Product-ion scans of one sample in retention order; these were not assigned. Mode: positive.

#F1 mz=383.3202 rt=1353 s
large [>20%]: 327.0820, 329.2722. small [<20%]: 95.0867, 97.1024, 109.1025, 121.1026, 123.1183, 125.0975, 135.1184, 139.1133, 149.1342, 153.1292, 163.1501, 167.1450, 177.1660, 181.1609, 247.2449, 265.2558, 275.2402, 293.2511, 311.2615, 383.3205.

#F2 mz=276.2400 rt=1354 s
large [>20%]: 241.2209, 259.2245. small [<20%]: 135.0907, 149.1341, 161.1555, 163.1706, 175.1381, 217.2072, 231.2653, 258.2814.

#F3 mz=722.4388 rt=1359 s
large [>20%]: 445.1938, 705.5575, 722.4385. small [<20%]: 278.2144, 306.3064, 389.2472, 532.4094, 664.5894, 704.5111.

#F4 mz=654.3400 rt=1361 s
large [>20%]: 599.2978, 637.3494. small [<20%]: 543.2675, 598.3078, 636.6807.

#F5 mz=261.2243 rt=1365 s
large [>20%]: 243.1397. small [<20%]: 121.1404, 135.0493, 145.1329, 147.0679, 149.0967, 153.1698, 159.0878, 161.0979, 163.0971, 173.1046, 175.0920, 177.1252, 187.2000, 201.1659, 233.2329.

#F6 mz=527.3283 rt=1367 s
large [>20%]: 135.0819, 191.1453. small [<20%]: 149.0977, 163.1500.

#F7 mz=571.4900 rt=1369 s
large [>20%]: 553.4562, 554.4412, 562.9794. small [<20%]: 270.7587, 278.2928, 294.2409, 295.1783, 372.1918, 499.5108, 508.4651, 515.3856, 525.2844, 536.4774, 539.5580, 564.0220, 571.4905.

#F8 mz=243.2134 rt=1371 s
large [>20%]: 121.1286, 131.0350, 145.0763, 147.1101, 159.0588, 161.1138, 173.1187, 175.1322, 187.0998, 201.1613, 215.1681. small [<20%]: 107.0432, 119.0534, 133.0503, 135.1233, 163.1348, 171.0318, 174.0028, 187.8967, 225.1383.

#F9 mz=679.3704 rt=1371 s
large [>20%]: 220.1777, 382.2992, 384.4747, 427.3399, 476.4637, 477.4315, 492.4076, 518.5187, 621.5211, 623.4939, 630.4625, 631.6403, 632.7423, 661.8061, 662.6376. small [<20%]: 194.1462, 251.9346, 292.3633, 343.4059, 486.4954, 579.5267, 606.7091.

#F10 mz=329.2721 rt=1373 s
large [>20%]: 83.0656, 101.0403, 109.1404, 211.1730, 229.1777, 251.0262, 252.9569, 268.2916, 281.2137, 311.2369. small [<20%]: 71.0584, 81.0671, 95.0816, 97.1209, 111.1411, 117.0755, 123.0801, 137.1587, 191.1389, 295.2983, 301.2901, 312.2095.

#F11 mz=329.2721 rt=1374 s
large [>20%]: 83.0521, 101.0699, 211.1193, 229.2059, 251.0980, 252.9289, 281.2476, 311.2513. small [<20%]: 81.0831, 95.0775, 111.1137, 117.0783, 137.1447, 191.2058, 255.2655, 257.3053, 267.2321, 269.2154, 295.2618, 299.2307, 301.2613, 312.2560.

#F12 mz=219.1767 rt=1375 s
large [>20%]: 121.0817, 135.0217, 149.1042, 163.0948, 201.1223. small [<20%]: 107.0640, 133.1544, 137.1227, 141.0226, 145.1098, 161.1944, 162.1315, 173.1261, 177.1741, 191.1838, 203.1792.

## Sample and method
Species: Mus musculus
Acquired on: LTQ Orbitrap Velos
Preparation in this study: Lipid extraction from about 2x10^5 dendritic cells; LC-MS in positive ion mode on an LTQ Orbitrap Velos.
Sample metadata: time: 0 h; treatment: untreated; material: dendritic cells; method: lipidomics, positive mode, LTQ Orbitrap Velos
Dataset: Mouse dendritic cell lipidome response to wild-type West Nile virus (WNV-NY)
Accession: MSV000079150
